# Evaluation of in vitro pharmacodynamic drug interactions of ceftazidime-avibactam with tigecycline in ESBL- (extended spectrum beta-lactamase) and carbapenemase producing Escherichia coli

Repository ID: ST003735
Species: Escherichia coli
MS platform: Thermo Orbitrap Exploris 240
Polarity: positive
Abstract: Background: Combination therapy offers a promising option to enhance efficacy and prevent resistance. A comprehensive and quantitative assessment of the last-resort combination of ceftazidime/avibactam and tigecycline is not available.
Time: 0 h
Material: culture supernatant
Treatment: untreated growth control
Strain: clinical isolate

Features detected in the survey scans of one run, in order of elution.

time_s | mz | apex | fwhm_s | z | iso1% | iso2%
45 | 270.2426 | 9.0e5 | 7 | - | - | -
45 | 171.1378 | 7.1e5 | 7 | - | - | -
45 | 776.2308 | 7.0e5 | 7 | 3 | 112 | -
45 | 263.2367 | 6.5e5 | 7 | - | - | -
45 | 334.2349 | 6.0e5 | 6 | - | - | -
45 | 382.2796 | 5.8e5 | 6 | - | - | -
46 | 280.2632 | 6.8e6 | 7 | 1 | 18 | -
46 | 268.2269 | 3.5e6 | 7 | 1 | 17 | -
46 | 320.1700 | 1.1e6 | 6 | - | - | -
46 | 279.2316 | 1.0e6 | 7 | 1 | 16 | -
46 | 336.2506 | 9.1e5 | 6 | - | - | -
47 | 387.1928 | 3.6e6 | 6 | 1 | 22 | -
47 | 298.2738 | 3.1e6 | 6 | 1 | 20 | -
47 | 294.2425 | 2.9e6 | 7 | 1 | 19 | -
47 | 313.2483 | 2.4e6 | 5 | 1 | 19 | -
47 | 316.2843 | 2.0e6 | 6 | - | - | -
47 | 312.2531 | 1.9e6 | 7 | 1 | 18 | 25
47 | 228.1956 | 1.6e6 | 8 | - | - | -
47 | 292.2270 | 1.6e6 | 7 | - | - | -
47 | 314.2687 | 1.5e6 | 7 | 1 | 22 | -
47 | 472.3013 | 1.3e6 | 5 | 1 | 20 | -
47 | 252.2320 | 1.0e6 | 6 | - | - | -
47 | 310.2374 | 1.0e6 | 6 | - | - | -
47 | 338.2662 | 6.5e5 | 5 | - | - | -
48 | 299.2327 | 3.4e6 | 5 | 1 | 17 | -
48 | 333.2170 | 2.3e6 | 5 | 1 | 19 | -
48 | 347.2327 | 2.1e6 | 5 | - | - | -
48 | 373.2331 | 9.3e5 | 4 | - | - | -
48 | 278.2476 | 9.3e5 | 6 | - | - | -
48 | 384.2855 | 9.2e5 | 4 | - | - | -
48 | 418.2698 | 8.1e5 | 5 | - | - | -
48 | 396.2855 | 6.2e5 | 4 | - | - | -
49 | 340.2229 | 7.7e6 | 5 | 1 | 16 | -
49 | 327.1912 | 2.2e6 | 6 | - | - | -
49 | 341.2069 | 1.4e6 | 5 | - | - | -
49 | 200.1644 | 9.7e5 | 4 | - | - | -
49 | 309.2269 | 9.3e5 | 4 | - | - | -
49 | 284.3309 | 8.0e5 | 4 | - | - | -
49 | 186.1487 | 7.3e5 | 5 | - | - | -
49 | 315.1911 | 6.1e5 | 7 | - | - | -
49 | 344.2421 | 5.8e5 | 7 | - | - | -
50 | 356.2542 | 6.7e6 | 3 | - | - | -
50 | 368.2542 | 5.6e6 | 3 | - | - | -
50 | 305.1857 | 4.4e6 | 3 | 1 | 19 | -
50 | 453.3070 | 4.2e6 | 4 | - | - | -
50 | 354.2385 | 3.9e6 | 5 | 1 | 20 | -
50 | 467.3226 | 3.8e6 | 3 | - | - | -
50 | 297.2170 | 3.4e6 | 3 | - | - | -
50 | 158.1174 | 3.1e6 | 7 | - | - | -
50 | 261.1596 | 2.9e6 | 3 | - | - | -
50 | 331.2011 | 2.3e6 | 4 | - | - | -
50 | 325.1755 | 2.2e6 | 4 | - | - | -
50 | 358.3677 | 1.9e6 | 4 | - | - | -
50 | 301.2120 | 1.7e6 | 3 | - | - | -
50 | 420.2493 | 1.5e6 | 5 | - | - | -
50 | 181.1334 | 1.5e6 | 5 | - | - | -
50 | 352.2228 | 8.8e5 | 4 | - | - | -
51 | 471.2446 | 7.4e6 | 3 | - | - | -
51 | 539.3181 | 6.8e6 | 3 | - | - | -
51 | 283.1749 | 4.5e6 | 4 | - | - | -
51 | 213.1596 | 4.3e6 | 4 | - | - | -
51 | 392.2542 | 4.0e6 | 4 | - | - | -
51 | 489.3067 | 4.0e6 | 5 | 1 | 28 | -
51 | 300.2014 | 3.8e6 | 4 | - | - | -
51 | 358.2697 | 3.5e6 | 3 | - | - | -
51 | 556.3335 | 3.4e6 | 3 | - | - | -
51 | 246.2426 | 3.0e6 | 4 | - | - | -
51 | 482.2969 | 2.8e6 | 3 | - | - | -
51 | 657.3965 | 2.5e6 | 3 | - | - | -
51 | 505.3018 | 2.2e6 | 3 | - | - | -
51 | 558.3276 | 2.2e6 | 3 | - | - | -
51 | 274.2739 | 2.1e6 | 4 | - | - | -
51 | 473.2756 | 2.0e6 | 4 | - | - | -
51 | 552.3749 | 1.5e6 | 3 | - | - | -
51 | 324.1915 | 1.4e6 | 11 | - | - | -
51 | 386.2284 | 1.3e6 | 4 | - | - | -
51 | 402.2232 | 1.2e6 | 3 | - | - | -
51 | 291.1701 | 1.2e6 | 14 | - | - | -
51 | 358.2333 | 1.1e6 | 3 | - | - | -
51 | 287.1963 | 1.0e6 | 6 | - | - | -
51 | 487.3123 | 9.6e5 | 3 | - | - | -
51 | 425.2755 | 9.0e5 | 4 | - | - | -
51 | 228.4168 | 8.0e5 | 5 | - | - | -
51 | 476.3053 | 7.3e5 | 4 | - | - | -
51 | 414.2599 | 6.8e5 | 5 | - | - | -
52 | 257.1858 | 3.6e6 | 12 | 1 | 17 | -
52 | 688.5041 | 3.3e6 | 6 | - | - | -
52 | 459.2600 | 2.5e6 | 5 | 1 | 39 | -
52 | 344.2281 | 1.7e6 | 4 | - | - | -
52 | 429.2705 | 1.7e6 | 7 | - | - | -
52 | 385.1966 | 1.6e6 | 4 | - | - | -
52 | 369.1654 | 1.6e6 | 5 | - | - | -
52 | 423.2600 | 1.5e6 | 6 | - | - | -
52 | 239.1488 | 1.4e6 | 6 | - | - | -
52 | 457.2654 | 1.4e6 | 6 | - | - | -
52 | 489.2369 | 1.3e6 | 9 | - | - | -
52 | 553.3330 | 1.2e6 | 4 | - | - | -
52 | 511.2871 | 1.0e6 | 5 | - | - | -
52 | 305.1568 | 1.0e6 | 7 | - | - | -
52 | 390.2020 | 1.0e6 | 4 | - | - | -
52 | 417.2167 | 9.4e5 | 7 | - | - | -
52 | 183.1491 | 9.1e5 | 6 | - | - | -
52 | 582.3244 | 8.7e5 | 3 | - | - | -
52 | 612.3346 | 8.1e5 | 4 | - | - | -
52 | 365.1570 | 7.9e5 | 3 | - | - | -
52 | 349.1830 | 7.8e5 | 6 | - | - | -
52 | 769.5250 | 7.2e5 | 6 | - | - | -
52 | 443.2496 | 6.9e5 | 16 | - | - | -
53 | 553.8006 | 1.2e6 | 5 | - | - | -
54 | 303.2137 | 1.7e6 | 7 | - | - | -
54 | 376.2553 | 1.0e6 | 6 | - | - | -
54 | 374.2283 | 1.8e6 | 17 | - | - | -
54 | 411.2599 | 1.8e6 | 18 | 1 | 30 | -
54 | 261.1268 | 1.2e6 | 11 | - | - | -
54 | 527.2819 | 8.9e5 | 9 | - | - | -
54 | 166.1135 | 7.0e5 | 5 | - | - | -
54 | 321.1308 | 6.3e5 | 7 | - | - | -
55 | 415.2548 | 3.4e6 | 16 | 1 | 19 | -
55 | 497.2713 | 2.7e6 | 8 | 1 | 20 | -
55 | 463.2886 | 2.7e6 | 9 | 1 | 21 | -
55 | 479.2624 | 1.4e6 | 10 | - | - | -
55 | 147.1126 | 1.0e6 | 126 | - | - | -
55 | 364.1838 | 9.8e5 | 7 | - | - | -
55 | 440.2499 | 8.5e5 | 11 | - | - | -
55 | 243.1701 | 6.4e5 | 15 | - | - | -
56 | 261.1230 | 1.6e6 | 17 | 1 | 20 | -
56 | 371.2285 | 1.1e6 | 16 | - | - | -
57 | 166.0861 | 5.4e6 | 33 | - | - | -
57 | 255.1701 | 3.2e6 | 7 | 1 | 12 | -
57 | 227.1389 | 2.9e6 | 17 | - | - | -
57 | 270.1923 | 1.6e6 | 20 | - | - | -
57 | 321.1806 | 1.1e6 | 9 | - | - | -
57 | 328.1866 | 8.3e5 | 7 | - | - | -
57 | 431.2497 | 6.5e5 | 12 | - | - | -
58 | 376.1862 | 2.9e6 | 8 | - | - | -
58 | 374.1742 | 2.1e6 | 7 | - | - | -
58 | 259.1650 | 1.4e6 | 12 | - | - | -
58 | 151.1228 | 1.0e6 | 6 | - | - | -
58 | 360.1584 | 9.2e5 | 8 | - | - | -
58 | 243.1490 | 7.4e5 | 8 | - | - | -
58 | 183.1126 | 7.4e5 | 24 | - | - | -
59 | 332.2177 | 5.0e6 | 21 | - | - | -
59 | 782.5373 | 3.5e6 | 5 | - | - | -
59 | 784.5535 | 2.6e6 | 5 | 1 | 39 | -
59 | 485.2601 | 2.0e6 | 5 | - | - | -
59 | 340.1864 | 1.8e6 | 6 | - | - | -
59 | 479.2972 | 1.7e6 | 16 | - | - | -
59 | 584.3281 | 1.7e6 | 5 | - | - | -
59 | 213.1232 | 1.6e6 | 19 | - | - | -
59 | 169.0970 | 8.5e5 | 19 | - | - | -
59 | 449.2730 | 7.7e5 | 11 | - | - | -
59 | 173.1283 | 6.6e5 | 17 | - | - | -
60 | 413.2755 | 7.4e6 | 6 | 1 | 21 | -
60 | 366.2359 | 5.8e6 | 11 | 1 | 19 | -
60 | 427.2912 | 5.2e6 | 6 | - | - | -
60 | 586.3802 | 4.0e6 | 6 | 1 | 25 | -
60 | 382.2099 | 3.7e6 | 9 | 1 | 18 | -
60 | 683.4690 | 3.6e6 | 5 | 1 | 39 | -
60 | 90.0548 | 3.6e6 | 45 | - | - | -
60 | 360.2125 | 2.9e6 | 13 | - | - | -
60 | 461.2729 | 2.4e6 | 7 | 1 | 22 | -
60 | 199.1803 | 2.3e6 | 8 | - | - | -
60 | 376.2226 | 2.3e6 | 6 | 1 | 24 | -
60 | 471.2446 | 2.2e6 | 6 | - | - | -
60 | 350.1741 | 2.1e6 | 19 | 1 | 19 | -
60 | 364.2202 | 2.1e6 | 6 | 1 | 18 | -
60 | 441.2971 | 1.6e6 | 6 | - | - | -
60 | 247.1109 | 1.4e6 | 16 | - | - | -
60 | 316.1288 | 1.4e6 | 7 | - | - | -
60 | 588.3420 | 1.4e6 | 5 | - | - | -
60 | 295.1107 | 1.1e6 | 5 | - | - | -
60 | 766.5060 | 1.1e6 | 6 | - | - | -
60 | 780.5215 | 1.1e6 | 6 | 1 | 61 | -
60 | 756.5219 | 1.1e6 | 6 | 1 | 41 | -
60 | 360.1914 | 1.1e6 | 21 | 1 | 26 | -
60 | 211.1076 | 1.0e6 | 18 | - | - | -
60 | 412.2227 | 9.9e5 | 6 | - | - | -
60 | 385.1965 | 9.5e5 | 7 | - | - | -
60 | 770.5370 | 7.5e5 | 6 | - | - | -
60 | 558.3277 | 6.8e5 | 9 | - | - | -
60 | 570.3488 | 5.9e5 | 13 | - | - | -
61 | 588.4321 | 7.2e6 | 6 | 1 | 34 | 7
61 | 669.4534 | 6.2e6 | 6 | 1 | 35 | -
61 | 659.4695 | 3.9e6 | 11 | 1 | 37 | 8
61 | 510.3280 | 3.9e6 | 8 | 1 | 26 | -
61 | 181.0970 | 3.8e6 | 22 | 1 | 8 | 54
61 | 657.4538 | 3.7e6 | 8 | 1 | 36 | -
61 | 150.0581 | 3.6e6 | 39 | - | - | -
61 | 489.2736 | 3.5e6 | 17 | 1 | 21 | -
61 | 289.1543 | 3.5e6 | 6 | 1 | 15 | -
61 | 318.2020 | 2.5e6 | 16 | - | - | -
61 | 709.4823 | 2.2e6 | 5 | 1 | 36 | -
61 | 104.0705 | 1.7e6 | 49 | - | - | -
61 | 120.0806 | 1.7e6 | 64 | - | - | -
61 | 754.5058 | 1.5e6 | 6 | 1 | 46 | -
61 | 707.4667 | 1.3e6 | 5 | 1 | 48 | -
61 | 586.3260 | 1.3e6 | 5 | - | - | -
61 | 380.1941 | 1.3e6 | 6 | 1 | 27 | -
61 | 532.3100 | 1.3e6 | 10 | 1 | 31 | -
61 | 572.3105 | 1.1e6 | 6 | - | - | -
61 | 477.2468 | 9.8e5 | 7 | - | - | -
61 | 201.1232 | 9.7e5 | 18 | - | - | -
61 | 622.4162 | 9.5e5 | 6 | - | - | -
61 | 445.3016 | 9.0e5 | 6 | - | - | -
61 | 123.0551 | 8.6e5 | 4 | - | - | -
61 | 133.0316 | 8.3e5 | 36 | - | - | -
61 | 574.4171 | 8.1e5 | 6 | 1 | 30 | -
61 | 408.2490 | 8.0e5 | 7 | - | - | -
61 | 337.2230 | 7.7e5 | 12 | - | - | -
61 | 620.3643 | 7.5e5 | 7 | - | - | -
61 | 548.2833 | 6.9e5 | 6 | - | - | -
61 | 705.4517 | 6.5e5 | 4 | - | - | -
61 | 378.2384 | 6.3e5 | 8 | - | - | -
61 | 435.2575 | 6.0e5 | 8 | - | - | -
62 | 199.1075 | 4.1e6 | 23 | 1 | 10 | -
62 | 655.4379 | 3.5e6 | 7 | 1 | 42 | -
62 | 514.3230 | 3.1e6 | 10 | 1 | 26 | -
62 | 330.2384 | 2.6e6 | 9 | 1 | 23 | -
62 | 394.2333 | 2.5e6 | 10 | 1 | 18 | -
62 | 572.4010 | 1.4e6 | 14 | 1 | 26 | -
62 | 693.4513 | 1.2e6 | 6 | 1 | 47 | -
62 | 681.4512 | 1.1e6 | 10 | 1 | 40 | -
62 | 74.0599 | 8.5e5 | 43 | - | - | -
62 | 740.4905 | 6.9e5 | 6 | - | - | -
62 | 489.3642 | 6.5e5 | 8 | - | - | -
62 | 378.2133 | 6.2e5 | 19 | - | - | -
62 | 679.4363 | 6.0e5 | 11 | - | - | -
62 | 169.1333 | 6.0e5 | 9 | - | - | -
62 | 641.4224 | 5.9e5 | 11 | - | - | -
63 | 242.1861 | 3.3e6 | 25 | 1 | 15 | -
63 | 643.4380 | 3.3e6 | 10 | 1 | 37 | -
63 | 350.2046 | 2.1e6 | 15 | 1 | 19 | -
63 | 399.2599 | 1.5e6 | 9 | 1 | 23 | -
63 | 246.1826 | 9.9e5 | 12 | - | - | -
63 | 361.2160 | 5.9e5 | 13 | - | - | -
64 | 314.2072 | 3.8e6 | 20 | 1 | 17 | -
64 | 326.2071 | 3.7e6 | 24 | 1 | 20 | 11
64 | 560.4011 | 2.5e6 | 14 | 1 | 31 | -
64 | 366.1786 | 1.1e6 | 15 | - | - | -
64 | 631.4381 | 1.1e6 | 12 | 1 | 32 | -
64 | 171.1490 | 1.0e6 | 18 | - | - | -
64 | 333.2214 | 8.5e5 | 19 | - | - | -
66 | 199.1439 | 2.3e6 | 16 | 1 | 13 | -
66 | 336.1915 | 1.5e6 | 21 | 1 | 21 | -
66 | 247.1926 | 7.0e5 | 14 | - | - | -
66 | 338.2047 | 2.2e6 | 16 | 1 | 18 | -
66 | 354.1786 | 1.3e6 | 16 | 1 | 18 | -
66 | 263.1424 | 1.2e6 | 13 | - | - | -
67 | 245.1922 | 7.6e5 | 15 | - | - | -
68 | 544.3699 | 8.2e5 | 13 | 1 | 33 | -
71 | 120.0806 | 1.4e6 | 14 | 1 | 14 | -
72 | 155.0813 | 1.8e6 | 21 | - | - | -
75 | 154.0861 | 2.4e6 | 10 | - | - | -
79 | 154.0861 | 2.9e6 | 5 | - | - | -
86 | 354.2384 | 1.1e6 | 5 | - | - | -
86 | 347.2325 | 6.5e5 | 5 | - | - | -
88 | 340.2227 | 5.3e6 | 5 | 1 | 17 | -
88 | 370.2697 | 4.1e6 | 6 | 1 | 22 | -
88 | 341.2067 | 8.0e5 | 5 | 1 | 23 | -
89 | 297.2169 | 1.7e6 | 6 | 1 | 19 | -
89 | 283.2012 | 6.8e5 | 6 | - | - | -
89 | 251.1568 | 6.1e5 | 19 | - | - | -
90 | 283.1748 | 2.4e6 | 6 | 1 | 14 | -
90 | 359.2173 | 1.3e6 | 5 | 1 | 21 | -
90 | 327.1911 | 1.1e6 | 6 | - | - | -
90 | 603.3955 | 7.2e5 | 4 | 1 | 36 | -
90 | 400.2802 | 6.1e5 | 6 | - | - | -
91 | 304.2995 | 4.3e6 | 30 | 1 | 24 | -
91 | 301.2118 | 2.4e6 | 7 | 1 | 15 | -
91 | 300.2014 | 1.9e6 | 6 | 1 | 8 | -
91 | 305.1568 | 1.1e6 | 6 | 1 | 13 | -
91 | 344.2276 | 1.0e6 | 6 | - | - | -
91 | 252.1474 | 9.9e5 | 17 | - | - | -
91 | 321.1307 | 9.1e5 | 7 | - | - | -
91 | 154.0861 | 5.4e6 | 13 | 1 | 10 | -
91 | 356.2540 | 3.8e6 | 5 | 1 | 19 | -
91 | 195.1126 | 2.3e6 | 5 | - | - | -
91 | 239.1488 | 1.6e6 | 7 | - | - | -
91 | 313.1543 | 6.8e5 | 6 | - | - | -
92 | 144.1017 | 4.1e6 | 5 | - | - | -
92 | 325.1754 | 2.9e6 | 4 | 1 | 18 | -
92 | 365.1856 | 2.2e6 | 4 | - | - | -
92 | 467.3223 | 2.1e6 | 5 | - | - | -
92 | 386.2645 | 1.2e6 | 4 | - | - | -
92 | 112.1119 | 1.0e6 | 4 | - | - | -
92 | 357.2017 | 9.8e5 | 4 | - | - | -
92 | 335.1961 | 8.3e5 | 5 | - | - | -
93 | 368.2540 | 6.8e6 | 4 | 1 | 16 | -
93 | 261.1231 | 6.0e6 | 4 | - | - | -
93 | 192.1017 | 5.7e6 | 3 | 1 | 13 | -
93 | 213.1232 | 5.2e6 | 4 | - | - | -
93 | 331.2012 | 5.1e6 | 4 | 1 | 21 | -
93 | 243.1701 | 4.6e6 | 3 | - | - | -
93 | 287.1962 | 3.9e6 | 4 | 1 | 13 | -
93 | 453.3067 | 2.5e6 | 4 | 1 | 25 | -
93 | 202.0861 | 2.4e6 | 3 | - | - | -
93 | 323.1421 | 2.4e6 | 3 | - | - | -
93 | 363.2275 | 2.4e6 | 4 | - | - | -
93 | 273.1806 | 2.3e6 | 4 | - | - | -
93 | 311.1599 | 2.1e6 | 4 | - | - | -
93 | 294.1808 | 2.0e6 | 4 | - | - | -
93 | 312.1914 | 1.8e6 | 6 | - | - | -
93 | 359.1598 | 1.8e6 | 3 | - | - | -
93 | 321.1805 | 1.7e6 | 5 | - | - | -
93 | 372.2490 | 1.5e6 | 4 | - | - | -
93 | 397.2119 | 1.4e6 | 4 | - | - | -
93 | 181.1333 | 1.3e6 | 4 | - | - | -
93 | 402.2385 | 1.1e6 | 5 | - | - | -
93 | 362.2070 | 1.1e6 | 5 | - | - | -
93 | 349.2117 | 1.1e6 | 5 | - | - | -
93 | 343.1860 | 1.1e6 | 3 | - | - | -
93 | 428.2750 | 9.9e5 | 3 | - | - | -
93 | 384.2491 | 9.3e5 | 3 | - | - | -
93 | 269.1857 | 9.3e5 | 4 | - | - | -
93 | 326.1530 | 8.7e5 | 3 | - | - | -
93 | 376.2226 | 7.8e5 | 6 | - | - | -
93 | 536.3436 | 7.2e5 | 4 | - | - | -
93 | 277.1542 | 7.0e5 | 5 | - | - | -
93 | 352.2228 | 6.4e5 | 5 | - | - | -
94 | 275.1422 | 6.0e6 | 4 | - | - | -
94 | 178.0683 | 1.5e6 | 3 | - | - | -
94 | 370.2334 | 1.4e6 | 4 | - | - | -
94 | 167.0813 | 8.3e5 | 5 | - | - | -
94 | 614.4114 | 7.6e5 | 5 | - | - | -
95 | 151.1228 | 5.1e6 | 4 | 1 | 11 | -
95 | 230.2476 | 1.1e6 | 5 | - | - | -
95 | 163.1228 | 8.9e5 | 9 | - | - | -
96 | 246.2425 | 5.6e6 | 5 | 1 | 15 | -
96 | 243.1489 | 1.9e6 | 6 | 1 | 18 | -
96 | 106.0497 | 8.7e5 | 101 | - | - | -
96 | 86.0599 | 8.6e5 | 5 | - | - | -
96 | 373.1966 | 8.4e5 | 7 | 1 | 23 | -
97 | 171.1126 | 9.9e5 | 8 | - | - | -
98 | 603.3590 | 2.8e6 | 4 | 1 | 32 | -
98 | 280.1653 | 1.8e6 | 6 | 1 | 14 | -
98 | 381.1630 | 1.2e6 | 6 | - | - | -
98 | 494.8111 | 8.2e5 | 5 | - | - | -
98 | 397.1368 | 7.7e5 | 4 | - | - | -
98 | 170.1174 | 6.7e5 | 5 | - | - | -
98 | 589.3437 | 6.0e5 | 4 | - | - | -
99 | 271.1650 | 4.6e6 | 5 | 1 | 14 | -
99 | 243.1701 | 2.9e6 | 5 | - | - | -
99 | 501.3276 | 1.7e6 | 4 | - | - | -
99 | 359.2173 | 1.4e6 | 4 | - | - | -
99 | 603.3950 | 8.2e5 | 3 | - | - | -
99 | 341.1703 | 8.0e5 | 4 | - | - | -
99 | 297.1806 | 7.3e5 | 4 | - | - | -
100 | 257.1493 | 6.2e6 | 6 | 1 | 13 | -
100 | 340.2228 | 5.6e6 | 5 | - | - | -
100 | 358.2333 | 2.9e6 | 5 | - | - | -
100 | 329.2067 | 2.4e6 | 5 | - | - | -
100 | 416.2388 | 2.2e6 | 5 | - | - | -
100 | 239.1388 | 1.1e6 | 10 | - | - | -
100 | 589.3790 | 1.1e6 | 5 | - | - | -
100 | 169.0969 | 9.9e5 | 7 | - | - | -
100 | 279.1323 | 8.7e5 | 7 | - | - | -
100 | 140.0704 | 6.2e5 | 8 | - | - | -
101 | 344.2177 | 7.4e6 | 4 | 1 | 16 | -
101 | 355.1650 | 5.3e6 | 3 | - | - | -
101 | 552.3386 | 5.0e6 | 4 | - | - | -
101 | 315.1912 | 4.2e6 | 4 | - | - | -
101 | 343.1863 | 4.1e6 | 3 | - | - | -
101 | 414.2597 | 3.5e6 | 4 | - | - | -
101 | 345.2017 | 2.8e6 | 4 | - | - | -
101 | 305.1488 | 2.3e6 | 4 | - | - | -
101 | 402.2232 | 2.3e6 | 6 | - | - | -
101 | 293.1488 | 2.3e6 | 5 | - | - | -
101 | 400.2438 | 1.9e6 | 6 | - | - | -
101 | 411.2598 | 1.9e6 | 6 | - | - | -
101 | 420.2489 | 1.9e6 | 4 | - | - | -
101 | 347.1961 | 1.9e6 | 4 | - | - | -
101 | 402.2385 | 1.7e6 | 3 | - | - | -
101 | 596.3642 | 1.7e6 | 3 | - | - | -
101 | 385.2443 | 1.3e6 | 6 | - | - | -
101 | 379.1862 | 1.2e6 | 4 | - | - | -
101 | 442.2545 | 1.1e6 | 3 | - | - | -
101 | 313.1755 | 1.1e6 | 5 | - | - | -
101 | 254.1498 | 8.6e5 | 13 | - | - | -
101 | 686.3962 | 8.1e5 | 7 | - | - | -
101 | 378.2015 | 7.7e5 | 4 | - | - | -
101 | 450.2229 | 7.4e5 | 4 | - | - | -
101 | 354.2019 | 7.1e5 | 4 | - | - | -
101 | 388.2226 | 7.1e5 | 3 | - | - | -
101 | 228.1229 | 7.1e5 | 4 | - | - | -
101 | 273.1267 | 6.7e5 | 7 | - | - | -
101 | 300.1915 | 6.2e5 | 4 | - | - | -
101 | 298.1758 | 6.2e5 | 7 | - | - | -
102 | 360.1914 | 7.3e6 | 4 | 1 | 25 | -
102 | 215.1389 | 7.1e6 | 8 | - | - | -
102 | 197.1283 | 6.8e6 | 4 | 1 | 14 | -
102 | 247.1109 | 6.7e6 | 4 | - | - | -
102 | 225.1232 | 6.6e6 | 4 | - | - | -
102 | 324.1915 | 6.0e6 | 4 | - | - | -
102 | 295.1108 | 5.4e6 | 3 | - | - | -
102 | 484.2650 | 5.3e6 | 3 | - | - | -
102 | 291.1336 | 5.0e6 | 4 | - | - | -
102 | 328.1864 | 4.9e6 | 6 | - | - | -
102 | 211.1076 | 4.6e6 | 5 | - | - | -
102 | 390.2021 | 4.5e6 | 4 | - | - | -
102 | 72.0806 | 4.0e6 | 40 | - | - | -
